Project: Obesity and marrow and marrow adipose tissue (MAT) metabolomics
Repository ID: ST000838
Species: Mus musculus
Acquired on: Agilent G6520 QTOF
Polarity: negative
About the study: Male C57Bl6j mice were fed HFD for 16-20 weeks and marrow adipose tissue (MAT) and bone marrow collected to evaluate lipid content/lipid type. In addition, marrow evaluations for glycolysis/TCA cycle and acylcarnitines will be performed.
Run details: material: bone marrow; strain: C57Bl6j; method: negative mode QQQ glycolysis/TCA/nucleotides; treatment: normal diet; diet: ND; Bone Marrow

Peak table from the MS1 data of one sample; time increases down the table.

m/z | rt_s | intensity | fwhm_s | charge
426.916 | 368 | 2.4e3 | 40 | -
1092.824 | 368 | 2.0e3 | 26 | -
1001.789 | 368 | 1.7e3 | 25 | -
1094.820 | 368 | 1.6e3 | 25 | -
633.868 | 368 | 1.2e3 | 29 | -
1181.861 | 368 | 1.1e3 | 21 | -
1152.778 | 368 | 1.1e3 | 25 | -
347.888 | 368 | 1.0e3 | 29 | -
390.918 | 369 | 3.7e3 | 37 | -
182.969 | 369 | 3.6e3 | 46 | -
1061.743 | 369 | 2.1e3 | 25 | -
802.827 | 369 | 1.6e3 | 25 | -
888.871 | 369 | 1.4e3 | 31 | -
949.823 | 369 | 1.2e3 | 28 | -
369.939 | 369 | 1.2e3 | 25 | -
744.869 | 369 | 1.0e3 | 28 | -
889.867 | 370 | 3.4e3 | 28 | -
1063.742 | 370 | 2.5e3 | 20 | -
329.967 | 370 | 2.3e3 | 43 | -
387.926 | 370 | 2.1e3 | 35 | -
683.916 | 370 | 1.8e3 | 33 | -
1090.826 | 370 | 1.3e3 | 20 | -
478.960 | 371 | 2.0e3 | 38 | -
508.836 | 371 | 1.7e3 | 11 | -
484.874 | 371 | 1.6e3 | 41 | -
345.892 | 371 | 1.6e3 | 34 | -
575.910 | 371 | 1.5e3 | 19 | -
799.832 | 371 | 1.4e3 | 24 | -
332.960 | 371 | 1.3e3 | 41 | -
236.022 | 371 | 1.3e3 | 33 | -
231.137 | 371 | 1.0e3 | 12 | -
796.835 | 372 | 5.1e3 | 27 | -
800.828 | 372 | 4.4e3 | 29 | 1
916.744 | 372 | 3.9e3 | 24 | -
854.794 | 372 | 3.2e3 | 23 | 1
947.825 | 372 | 3.1e3 | 25 | -
860.785 | 372 | 2.1e3 | 25 | -
428.913 | 372 | 2.0e3 | 39 | -
1150.775 | 372 | 1.5e3 | 22 | -
1007.782 | 372 | 1.3e3 | 27 | -
1123.695 | 372 | 1.2e3 | 12 | -
171.028 | 372 | 1.2e3 | 27 | -
597.870 | 372 | 1.1e3 | 17 | -
914.746 | 373 | 3.9e3 | 25 | -
1121.701 | 373 | 1.8e3 | 10 | -
221.959 | 373 | 1.2e3 | 22 | -
594.877 | 374 | 1.5e3 | 30 | -
447.881 | 374 | 1.4e3 | 27 | -
592.878 | 374 | 1.4e3 | 28 | -
203.948 | 374 | 1.4e3 | 23 | -
707.797 | 375 | 4.1e3 | 27 | -
972.708 | 375 | 2.9e3 | 26 | 1
59.015 | 375 | 2.8e3 | 67 | -
1032.662 | 375 | 2.5e3 | 20 | 1
1030.664 | 375 | 2.0e3 | 21 | -
486.872 | 375 | 1.8e3 | 35 | -
184.966 | 375 | 1.5e3 | 47 | -
1179.641 | 375 | 1.5e3 | 4 | -
403.850 | 375 | 1.1e3 | 25 | -
713.788 | 376 | 2.5e3 | 27 | -
1090.623 | 376 | 2.3e3 | 9 | -
976.701 | 376 | 2.0e3 | 23 | -
1065.739 | 376 | 1.2e3 | 21 | -
546.828 | 376 | 1.1e3 | 25 | -
827.707 | 377 | 4.7e3 | 22 | -
221.093 | 377 | 2.2e3 | 60 | -
918.742 | 377 | 2.1e3 | 27 | -
121.031 | 377 | 1.6e3 | 43 | -
1059.746 | 377 | 1.1e3 | 24 | -
765.755 | 378 | 3.0e3 | 25 | -
1148.579 | 378 | 2.8e3 | 16 | -
823.712 | 378 | 2.2e3 | 26 | -
176.015 | 378 | 2.0e3 | 22 | -
1034.660 | 378 | 1.7e3 | 22 | -
542.834 | 378 | 1.5e3 | 26 | -
959.164 | 378 | 1.5e3 | 12 | -
1005.582 | 378 | 1.4e3 | 19 | -
184.090 | 378 | 1.2e3 | 32 | -
450.876 | 378 | 1.2e3 | 22 | -
181.009 | 378 | 1.1e3 | 53 | -
691.828 | 378 | 1.1e3 | 28 | -
883.669 | 379 | 3.3e3 | 23 | 1
771.747 | 379 | 2.7e3 | 25 | -
339.875 | 379 | 2.3e3 | 36 | -
912.749 | 379 | 2.2e3 | 21 | -
337.877 | 379 | 2.1e3 | 36 | -
185.962 | 379 | 1.9e3 | 48 | -
1092.606 | 379 | 1.8e3 | 13 | -
1152.582 | 379 | 1.8e3 | 15 | -
119.050 | 379 | 1.7e3 | 19 | -
652.834 | 379 | 1.4e3 | 21 | -
881.672 | 379 | 1.4e3 | 19 | -
970.709 | 379 | 1.4e3 | 20 | -
958.168 | 379 | 1.1e3 | 12 | -
960.155 | 379 | 1.1e3 | 7 | 1
370.951 | 379 | 1.1e3 | 6 | -
829.705 | 380 | 3.0e3 | 23 | -
624.750 | 380 | 2.9e3 | 26 | -
1150.581 | 380 | 2.9e3 | 18 | -
217.119 | 380 | 2.1e3 | 31 | -
